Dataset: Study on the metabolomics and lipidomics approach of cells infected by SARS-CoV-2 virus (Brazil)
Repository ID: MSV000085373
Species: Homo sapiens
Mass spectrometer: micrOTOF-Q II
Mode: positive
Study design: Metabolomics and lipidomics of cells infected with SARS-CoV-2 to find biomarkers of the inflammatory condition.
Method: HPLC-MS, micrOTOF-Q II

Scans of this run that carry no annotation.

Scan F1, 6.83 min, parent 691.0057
strong (>30%): 648.008 647.030 635.231 603.115 560.063 532.334 518.108 349.148 347.022 346.018 324.063 297.052 164.044 98.054

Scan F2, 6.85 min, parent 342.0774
strong (>30%): 342.082 325.045 297.066
medium (5-30%): 340.143 326.250 326.036 303.039 300.025 299.062 298.064 276.102 259.970 127.048 112.095

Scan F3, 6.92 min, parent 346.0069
strong (>30%): 302.018 112.099
medium (5-30%): 346.004 303.030 300.022 258.028 161.107 149.986 140.047 130.962 111.088 99.083 98.079 97.069

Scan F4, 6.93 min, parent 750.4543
strong (>30%): 750.460 606.383 593.376 592.384 574.359 102.049
medium (5-30%): 748.455 607.393 413.253 381.225 346.005 293.098 116.068 98.089

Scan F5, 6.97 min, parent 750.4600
strong (>30%): 750.465 593.373 592.372
medium (5-30%): 718.438 606.384 561.350 560.342 542.336 413.254 381.229 339.219 302.193 144.102 102.071

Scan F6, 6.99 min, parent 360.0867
strong (>30%): 360.089
medium (5-30%): 358.225 302.032 275.054 273.059
weak (<5%): 328.168 300.029 299.059 298.058 297.057 253.043 249.076 177.022 123.041

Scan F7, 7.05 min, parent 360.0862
strong (>30%): 360.089 273.059
medium (5-30%): 358.198 346.022 345.059 342.062 331.042 302.022 301.182 274.068 123.027 117.088
weak (<5%): 344.002 343.084

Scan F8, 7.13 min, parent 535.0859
strong (>30%): 361.058 359.058
medium (5-30%): 535.094 360.061 315.056 313.056 299.054 297.056 123.023
weak (<5%): 317.058

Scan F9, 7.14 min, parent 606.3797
strong (>30%): 389.971 315.075
medium (5-30%): 562.022 528.602 510.915 477.932 433.242 362.004 346.006 342.102 339.137 316.086 293.106 263.082

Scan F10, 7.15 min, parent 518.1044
strong (>30%): 342.075 326.061 324.074
medium (5-30%): 346.002 344.077 325.068 297.058 296.049 289.101 283.062 265.043 260.098 127.047 99.010

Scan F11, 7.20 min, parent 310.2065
strong (>30%): 310.203
medium (5-30%): 292.869 292.106 255.002 149.097 130.069 129.057 93.061
weak (<5%): 86.966

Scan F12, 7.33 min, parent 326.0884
strong (>30%): 326.086
medium (5-30%): 291.121
weak (<5%): 292.118 289.033 285.073 280.182 253.079 181.863 150.025 143.068 122.039 114.985 106.062 103.032

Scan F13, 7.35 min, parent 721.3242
strong (>30%): 120.080 110.071
medium (5-30%): 538.224 477.257 425.215 401.185 337.190 287.139 271.147 266.125 136.079 129.100 125.068 104.056

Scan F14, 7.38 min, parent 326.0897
strong (>30%): 326.088
medium (5-30%): 306.088 292.108 291.113 285.057 249.097 102.043
weak (<5%): 309.071 284.163 278.083 267.064 262.080 257.019 239.176

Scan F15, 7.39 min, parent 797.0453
strong (>30%): 110.068
medium (5-30%): 693.360 654.358 387.191 386.189 377.228 299.174 298.144 283.143 266.123 129.104 120.085 115.075 102.044

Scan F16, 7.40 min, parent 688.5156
strong (>30%): 129.101 120.078 110.070
medium (5-30%): 654.357 647.014 646.815 477.251 401.226 341.141 339.198 336.171 298.133 141.096 119.052

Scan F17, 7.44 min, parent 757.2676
strong (>30%): 129.105 120.077 110.071
medium (5-30%): 641.306 536.306 397.180 356.139 338.175 315.080 284.150 136.075 116.062 111.079 103.050

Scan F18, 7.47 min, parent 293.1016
strong (>30%): 160.054 132.062
medium (5-30%): 209.950 162.080 151.987 133.107 121.024 115.048 114.065 104.093 102.045 101.043

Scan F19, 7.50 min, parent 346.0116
strong (>30%): 346.014 302.022 258.029 112.099 97.073
medium (5-30%): 303.019 293.183 285.146 149.974 111.094 109.073 99.089 98.082 95.064

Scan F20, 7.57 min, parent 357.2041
strong (>30%): 343.051 340.284 340.104 339.189 337.287 334.980 328.173 316.143 313.161 311.182 162.103 158.062 117.072 105.039

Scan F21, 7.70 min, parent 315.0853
strong (>30%): 315.082
medium (5-30%): 298.216 287.140 269.136 263.160 98.069
weak (<5%): 288.142 271.163 267.194 259.103 257.064 255.091 86.024 85.017

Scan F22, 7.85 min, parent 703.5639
strong (>30%): 703.573
medium (5-30%): 685.527 646.997 645.016 471.300 429.236 345.994 344.014 293.102 184.072 120.080 113.103 110.069 91.053

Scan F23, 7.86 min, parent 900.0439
strong (>30%): 690.236 528.169 470.317 398.048 366.130 324.119 292.120 138.052 120.078 110.070 96.040
medium (5-30%): 557.052 373.185 158.043

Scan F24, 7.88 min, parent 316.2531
strong (>30%): 313.966 302.035 290.065 289.049 285.704 272.050 270.082 257.175 206.077 135.075 115.091 114.967 111.044 85.021

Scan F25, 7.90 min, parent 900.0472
strong (>30%): 657.221 557.058 456.242 398.015 370.044 366.141 293.095 274.081 138.051 129.063 120.080 110.071
medium (5-30%): 595.317 317.138

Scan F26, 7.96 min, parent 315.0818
strong (>30%): 315.083
medium (5-30%): 257.169
weak (<5%): 302.053 288.824 287.913 282.181 273.213 258.102 161.082 142.981 117.063 85.021

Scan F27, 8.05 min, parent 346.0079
strong (>30%): 302.016 112.098 111.089
medium (5-30%): 303.031 273.118 266.037 258.029 170.984 132.980 109.102 99.939 99.086 97.070 96.074

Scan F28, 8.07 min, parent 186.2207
strong (>30%): 131.152 130.160
medium (5-30%): 152.984 130.010 106.068

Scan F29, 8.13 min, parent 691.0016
strong (>30%): 648.020 647.025 603.027 490.472 432.982 347.014 346.007
medium (5-30%): 529.190 399.991 398.043 300.042 274.966 121.094 104.118

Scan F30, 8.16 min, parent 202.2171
strong (>30%): 142.158 100.108
medium (5-30%): 184.218 146.150
weak (<5%): 77.956

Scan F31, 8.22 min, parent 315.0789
strong (>30%): 315.080
medium (5-30%): 281.197 150.033
weak (<5%): 300.180 295.205 294.821 293.011 281.002 277.142 257.069 244.804 173.174 121.095 95.046

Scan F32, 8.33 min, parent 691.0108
strong (>30%): 647.002 645.025 603.102 585.007 578.037 549.491 482.265 447.960 347.097 346.020 303.029 142.046 120.078 86.090

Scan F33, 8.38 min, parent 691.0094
strong (>30%): 648.038 647.022 549.505 463.067 349.027 345.995 333.701
medium (5-30%): 646.078 387.892 356.975 335.042 300.016 293.748 184.066

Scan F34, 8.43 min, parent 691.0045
strong (>30%): 647.009 603.036 573.036 549.486 345.999 343.266 293.099 184.067
medium (5-30%): 673.280 648.018 585.006 413.027 114.072 101.991

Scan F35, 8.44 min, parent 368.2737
strong (>30%): 368.278 324.019 264.980
medium (5-30%): 354.919 342.690 325.091 307.020 306.029 298.181 288.303 281.983 136.093 126.028 95.083

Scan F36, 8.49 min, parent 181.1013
strong (>30%): 179.037 176.066 166.072 165.099 116.055 115.057 99.035 97.939
medium (5-30%): 112.108

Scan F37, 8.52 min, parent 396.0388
strong (>30%): 380.292 379.321 357.052 336.934 331.129 302.021 300.021 289.152 279.102
medium (5-30%): 394.114 133.011 125.991

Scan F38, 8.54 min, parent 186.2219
strong (>30%): 186.223 131.162 130.156 128.142
medium (5-30%): 132.161 132.056 126.987 125.959

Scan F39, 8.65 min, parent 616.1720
strong (>30%): 616.177 557.164 501.135 498.150
medium (5-30%): 614.174 560.147 558.169 502.140 499.149
weak (<5%): 561.154 559.147 542.129 497.138 496.150

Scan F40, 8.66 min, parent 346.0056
strong (>30%): 302.017 112.099
medium (5-30%): 344.257 258.027 131.969 127.973 115.978 114.971 112.991 99.084 98.080 97.077 95.056 89.934

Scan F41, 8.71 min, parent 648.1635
strong (>30%): 648.173 620.169 619.169 561.156 560.156 501.134
medium (5-30%): 646.135 621.177 588.153 586.149 559.144 507.396 502.153 500.157

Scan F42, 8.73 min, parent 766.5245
strong (>30%): 627.531 625.521
medium (5-30%): 718.457 713.022 628.536 626.519 580.944 574.351 383.978 339.297 331.096 119.087 109.117 105.075

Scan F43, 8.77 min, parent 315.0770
strong (>30%): 315.081
medium (5-30%): 313.235 298.208 297.125 289.128 270.971 269.178 250.087 95.046 92.054
weak (<5%): 296.210 97.118

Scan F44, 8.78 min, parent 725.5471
strong (>30%): 725.555 691.009
medium (5-30%): 692.025 689.028 680.170 669.001 667.477 666.479 647.040 585.522 583.507 437.212 361.271 303.018

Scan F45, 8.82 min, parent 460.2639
strong (>30%): 415.212 119.085 107.096
medium (5-30%): 441.207 375.995 346.012 344.006 302.025 281.129 264.008 261.030 140.995 135.088 103.030

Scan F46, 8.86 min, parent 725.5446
strong (>30%): 691.020 689.011 666.492 648.047 647.029 583.497 364.261 362.269 361.278 303.014
medium (5-30%): 587.492 584.488 345.986 266.289

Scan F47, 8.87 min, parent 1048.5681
strong (>30%): 1048.568 1031.572 1030.568 703.560 530.077 529.075
medium (5-30%): 726.528 725.540 704.582 685.551 666.456 529.308 521.492 503.506

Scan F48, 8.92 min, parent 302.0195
strong (>30%): 300.302 284.283 283.280 282.289
medium (5-30%): 300.131 285.291 282.731 281.909 280.819 269.294 212.000 129.107 109.083 97.068

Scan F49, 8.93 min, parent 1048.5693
strong (>30%): 1048.554 1031.577 1030.565 703.563 530.079 529.075
medium (5-30%): 725.533 705.578 704.576 690.987 577.040 555.055 531.109 184.075

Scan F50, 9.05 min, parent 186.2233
strong (>30%): 130.157 128.139
medium (5-30%): 186.222 138.041 118.932
weak (<5%): 130.963

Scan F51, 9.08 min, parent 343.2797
strong (>30%): 302.027 301.213 300.019 264.269 112.102
medium (5-30%): 305.218 287.247 274.099 265.285 146.975 111.102 105.021 99.052 97.072

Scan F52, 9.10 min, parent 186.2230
strong (>30%): 186.221 130.157
medium (5-30%): 174.131 131.946 131.155 130.002 114.055

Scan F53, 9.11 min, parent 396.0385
strong (>30%): 379.307 339.247
medium (5-30%): 381.281 380.333 366.233 348.296 345.244 302.104 302.012 299.128 283.190 203.780 113.981 76.017

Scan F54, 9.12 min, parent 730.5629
strong (>30%): 730.561
medium (5-30%): 728.982 728.515 727.562 725.534 712.979 711.594 668.989 663.220 589.537 536.082 315.083 184.079 125.017

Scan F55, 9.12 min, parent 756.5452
strong (>30%): 756.553
medium (5-30%): 754.753 754.522 614.512 613.524 414.058 372.311 184.071
weak (<5%): 649.381 593.004 529.160 500.994 184.126 121.024

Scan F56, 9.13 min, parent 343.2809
strong (>30%): 302.024 300.022 264.262 124.999 112.105 111.087
medium (5-30%): 328.140 296.290 258.045 145.106 113.952 113.103 102.042 99.081

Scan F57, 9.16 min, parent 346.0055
strong (>30%): 303.017 302.024 258.027 112.100 97.074
medium (5-30%): 317.163 304.016 289.073 265.275 114.943 111.089 107.076 99.944 99.093

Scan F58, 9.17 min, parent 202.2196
strong (>30%): 142.157 100.111
medium (5-30%): 200.189 143.156 88.980

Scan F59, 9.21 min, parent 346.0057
strong (>30%): 302.020 258.030 112.100
medium (5-30%): 309.257 305.989 300.224 132.991 129.005 119.096 113.104 111.097 99.083 98.052 97.078

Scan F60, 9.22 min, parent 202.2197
strong (>30%): 142.154 100.110
medium (5-30%): 143.158 129.147 112.108 101.105
weak (<5%): 99.008

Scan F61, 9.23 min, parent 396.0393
strong (>30%): 379.313
medium (5-30%): 394.366 379.428 377.282 353.973 346.030 334.871 329.171 316.994 307.028 304.993 302.007 262.011 154.055

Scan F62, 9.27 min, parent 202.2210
strong (>30%): 142.160 100.109
medium (5-30%): 146.154 143.188 114.957 101.120
weak (<5%): 103.935

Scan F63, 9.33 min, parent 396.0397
strong (>30%): 379.311
medium (5-30%): 394.334 380.315 359.045 350.687 342.000 340.172 333.279 304.133 303.249 291.203

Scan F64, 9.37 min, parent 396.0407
strong (>30%): 379.317
medium (5-30%): 394.322 393.287 380.303 370.132 359.184 335.135 300.019 291.217 286.159 275.221 272.999 112.101 96.904

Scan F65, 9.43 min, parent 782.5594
strong (>30%): 782.560
medium (5-30%): 780.526 778.853 772.922 454.086 354.217 354.014 346.013 321.962 164.139 126.015 125.007
weak (<5%): 487.366 184.090

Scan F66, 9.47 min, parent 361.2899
strong (>30%): 346.006 302.018
medium (5-30%): 343.003 342.010 328.279 327.271 300.027 259.030 258.033 176.976 132.983 112.098 111.087 97.075

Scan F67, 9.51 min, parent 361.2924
strong (>30%): 346.019 302.017 112.098
medium (5-30%): 343.023 341.248 327.265 303.017 301.030 300.014 258.030 129.972 116.052 112.986 97.964

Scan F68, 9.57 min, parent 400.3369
strong (>30%): 341.260 296.290
medium (5-30%): 382.045 357.816 307.830 302.040 297.295 295.223 293.194 281.865 278.203 133.053 126.002 113.097

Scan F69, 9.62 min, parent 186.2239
strong (>30%): 130.158
medium (5-30%): 186.224 131.227 131.161

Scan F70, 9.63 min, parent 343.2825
strong (>30%): 302.012 264.267 124.998 112.097
medium (5-30%): 327.282 300.039 296.293 265.276 241.235 157.007 133.013 111.093 99.085 98.975

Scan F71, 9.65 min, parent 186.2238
strong (>30%): 130.155
medium (5-30%): 131.166 90.034

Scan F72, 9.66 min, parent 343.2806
strong (>30%): 302.017 301.037 298.028 264.266
medium (5-30%): 313.223 261.083 256.031 255.077 150.986 146.987 129.135 112.100 98.981 97.077

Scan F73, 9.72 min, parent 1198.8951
strong (>30%): 1198.903 496.341
medium (5-30%): 704.568 703.575 518.324 498.335 497.347 184.078 104.104
weak (<5%): 534.292

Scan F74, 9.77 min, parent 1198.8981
strong (>30%): 1198.907 703.578 496.341
medium (5-30%): 705.561 704.564 497.337 478.330 184.077 104.105
weak (<5%): 685.563 518.311 479.331

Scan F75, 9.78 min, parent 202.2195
strong (>30%): 142.154 100.108
medium (5-30%): 143.162 128.142 114.089 101.104

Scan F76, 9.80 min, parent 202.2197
strong (>30%): 142.157 100.108
medium (5-30%): 160.928 146.153 143.162 142.029 101.113 96.938

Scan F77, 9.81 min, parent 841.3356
strong (>30%): 497.336 496.334 104.108
medium (5-30%): 825.338 798.482 726.522 703.575 576.349 518.677 518.348 498.335 479.328 420.248 105.110

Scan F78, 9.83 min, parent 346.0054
strong (>30%): 302.015 112.099
medium (5-30%): 328.166 326.259 305.031 303.003 300.177 299.236 259.032 258.027 137.983 111.089 97.071 95.080

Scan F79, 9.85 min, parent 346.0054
strong (>30%): 302.019 258.034 112.099 97.071
medium (5-30%): 313.261 309.277 303.093 259.039 134.992 114.939 111.097 100.079 99.090 94.071

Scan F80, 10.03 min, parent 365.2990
strong (>30%): 346.015 302.015
medium (5-30%): 347.033 331.151 321.031 303.030 295.222 280.018 258.020 255.208 113.091 112.094 104.039 91.055

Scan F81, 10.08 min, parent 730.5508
strong (>30%): 730.546 589.521 184.073
medium (5-30%): 728.548 727.558 726.553 725.548 713.008 632.315 590.530 548.325 306.020 124.997 98.978

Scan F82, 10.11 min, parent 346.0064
strong (>30%): 302.022 112.099
medium (5-30%): 343.018 303.029 150.992 149.976 145.991 132.978 119.080 116.985 112.995 111.085 97.959 97.068

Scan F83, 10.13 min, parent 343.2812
strong (>30%): 323.882 302.024 300.026 272.056 264.278 116.976 112.098 107.082 105.062 95.072 94.960
medium (5-30%): 301.130 154.022 134.110

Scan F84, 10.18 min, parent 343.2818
strong (>30%): 327.096 301.133 301.012 264.266 264.155 119.091 115.991 112.108 105.043 98.966 97.070 95.055
medium (5-30%): 296.202 99.947

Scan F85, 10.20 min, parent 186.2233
strong (>30%): 130.158
medium (5-30%): 186.221 148.909 128.158

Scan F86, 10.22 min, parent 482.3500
strong (>30%): 341.306 104.106
medium (5-30%): 480.383 464.294 343.293 342.304 327.935 310.302 277.245 126.009 125.127 124.995 107.078 98.970

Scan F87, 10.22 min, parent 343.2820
strong (>30%): 327.067 316.026 302.032 301.147 300.027 298.019 125.984 124.982 111.119 108.042 98.981 98.078 97.073 96.973

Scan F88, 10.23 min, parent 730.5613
strong (>30%): 730.567 589.508
medium (5-30%): 728.548 727.565 711.576 646.199 590.521 184.072 125.000 104.108 86.089
weak (<5%): 672.088 591.511 333.262

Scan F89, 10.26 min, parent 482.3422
strong (>30%): 341.304 104.103
medium (5-30%): 421.263 342.302 124.997 98.980
weak (<5%): 341.069

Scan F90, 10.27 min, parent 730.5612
strong (>30%): 730.562
medium (5-30%): 728.523 727.566 725.584 715.480 711.540 669.340 590.532 589.512 370.321 184.079 124.995 109.096 104.106

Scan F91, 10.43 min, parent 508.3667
strong (>30%): 508.373 104.104
medium (5-30%): 366.259 307.329 302.017 124.994
weak (<5%): 505.346 487.710 425.233 392.256 383.320 365.273 337.321 295.153
